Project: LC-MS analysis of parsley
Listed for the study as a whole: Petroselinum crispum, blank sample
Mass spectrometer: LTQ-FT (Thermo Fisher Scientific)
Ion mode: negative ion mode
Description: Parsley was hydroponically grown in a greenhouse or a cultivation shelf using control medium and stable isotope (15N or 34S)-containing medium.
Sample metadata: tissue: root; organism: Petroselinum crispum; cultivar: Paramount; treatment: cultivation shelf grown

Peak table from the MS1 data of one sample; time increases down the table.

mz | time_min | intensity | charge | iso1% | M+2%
1124.129 | 45.49 | 5.5e4 | - | - | -
673.226 | 45.49 | 5.1e4 | - | - | -
614.147 | 45.49 | 4.9e4 | - | - | -
1122.375 | 45.49 | 4.5e4 | - | - | -
1256.335 | 45.49 | 4.5e4 | 1 | 53 | -
552.730 | 45.49 | 4.3e4 | - | - | -
667.151 | 45.49 | 3.7e4 | 1 | 41 | -
1354.019 | 45.49 | 3.0e4 | - | - | -
674.489 | 45.49 | 2.7e4 | - | - | -
1129.422 | 45.49 | 2.5e4 | - | - | -
502.485 | 45.49 | 2.4e4 | - | - | -
520.091 | 45.49 | 2.0e4 | - | - | -
564.723 | 45.49 | 2.0e4 | - | - | -
1271.347 | 45.49 | 1.9e4 | - | - | -
451.072 | 45.49 | 1.8e4 | - | - | -
1128.222 | 45.49 | 1.7e4 | - | - | -
677.134 | 45.49 | 1.4e4 | - | - | -
563.838 | 45.53 | 5.3e4 | - | - | -
1198.312 | 45.53 | 4.2e4 | 2 | 138 | -
653.135 | 45.53 | 3.7e4 | - | - | -
483.075 | 45.53 | 3.6e4 | - | - | -
518.840 | 45.53 | 3.6e4 | - | - | -
482.104 | 45.53 | 2.9e4 | - | - | -
1348.941 | 45.53 | 2.7e4 | - | - | -
840.152 | 45.53 | 2.7e4 | - | - | -
1108.017 | 45.53 | 2.6e4 | - | - | -
759.137 | 45.53 | 2.5e4 | - | - | -
1316.681 | 45.53 | 2.3e4 | - | - | -
448.542 | 45.53 | 1.7e4 | - | - | -
562.956 | 45.57 | 7.1e4 | - | - | -
612.651 | 45.57 | 5.8e4 | - | - | -
1316.011 | 45.57 | 5.8e4 | - | - | -
677.027 | 45.57 | 5.8e4 | - | - | -
839.172 | 45.57 | 3.5e4 | - | - | -
479.853 | 45.57 | 3.2e4 | - | - | -
560.762 | 45.57 | 3.1e4 | - | - | -
1381.817 | 45.57 | 3.0e4 | - | - | -
671.969 | 45.57 | 2.9e4 | - | - | -
518.093 | 45.57 | 2.7e4 | - | - | -
615.797 | 45.57 | 2.6e4 | - | - | -
502.500 | 45.57 | 2.4e4 | - | - | -
516.235 | 45.57 | 2.4e4 | - | - | -
1173.221 | 45.57 | 2.3e4 | - | - | -
368.503 | 45.57 | 2.2e4 | - | - | -
1199.818 | 45.57 | 2.1e4 | - | - | -
609.106 | 45.57 | 1.2e4 | - | - | -
516.976 | 45.61 | 7.2e4 | - | - | -
1127.242 | 45.61 | 5.8e4 | 1 | 59 | -
561.199 | 45.61 | 5.7e4 | - | - | -
481.137 | 45.61 | 4.7e4 | - | - | -
1315.342 | 45.61 | 3.7e4 | 1 | 103 | -
846.080 | 45.61 | 3.7e4 | - | - | -
1127.219 | 45.61 | 3.4e4 | - | - | -
483.725 | 45.61 | 3.2e4 | - | - | -
480.494 | 45.61 | 2.8e4 | - | - | -
1343.903 | 45.61 | 2.8e4 | - | - | -
789.624 | 45.61 | 2.7e4 | - | - | -
1131.300 | 45.61 | 2.7e4 | - | - | -
1105.468 | 45.61 | 2.7e4 | - | - | -
519.590 | 45.61 | 2.5e4 | - | - | -
450.508 | 45.61 | 2.4e4 | - | - | -
562.516 | 45.61 | 2.2e4 | - | - | -
480.173 | 45.61 | 2.2e4 | - | - | -
345.464 | 45.61 | 2.2e4 | - | - | -
481.781 | 45.61 | 2.0e4 | - | - | -
449.944 | 45.61 | 2.0e4 | - | - | -
841.134 | 45.61 | 1.9e4 | - | - | -
517.348 | 45.61 | 1.8e4 | - | - | -
559.889 | 45.61 | 1.8e4 | - | - | -
564.281 | 45.61 | 1.7e4 | - | - | -
749.430 | 45.61 | 1.7e4 | - | - | -
745.547 | 45.61 | 1.7e4 | - | - | -
1193.315 | 45.61 | 1.6e4 | - | - | -
844.755 | 45.61 | 1.3e4 | - | - | -
565.612 | 45.61 | 1.2e4 | - | - | -
949.226 | 45.65 | 3.9e4 | 1 | 64 | -
847.076 | 45.65 | 3.8e4 | - | - | -
1341.360 | 45.65 | 2.7e4 | 2 | 105 | -
449.382 | 45.65 | 2.0e4 | - | - | -
963.545 | 45.65 | 2.0e4 | - | - | -
527.076 | 45.65 | 1.9e4 | - | - | -
1127.721 | 45.65 | 1.8e4 | - | - | -
1145.780 | 45.65 | 1.5e4 | - | - | -
563.153 | 45.65 | 1.3e4 | - | - | -
609.110 | 45.65 | 1.3e4 | - | - | -
611.782 | 45.65 | 1.3e4 | - | - | -
1059.284 | 45.69 | 6.0e4 | 2 | 88 | -
979.311 | 45.69 | 5.1e4 | 1 | 64 | -
869.721 | 45.69 | 5.0e4 | - | - | -
1191.810 | 45.69 | 3.0e4 | 1 | 85 | -
1185.795 | 45.69 | 3.0e4 | - | - | -
1159.283 | 45.69 | 1.8e4 | - | - | -
1153.745 | 45.69 | 1.7e4 | - | - | -
872.173 | 45.69 | 1.5e4 | - | - | -
563.124 | 45.73 | 2.4e4 | - | - | -
903.723 | 45.73 | 2.2e4 | - | - | -
610.130 | 45.73 | 1.7e4 | - | - | -
1143.360 | 45.77 | 4.9e4 | 1 | 74 | -
609.159 | 45.77 | 4.2e4 | 1 | 30 | -
690.945 | 45.77 | 3.4e4 | - | - | -
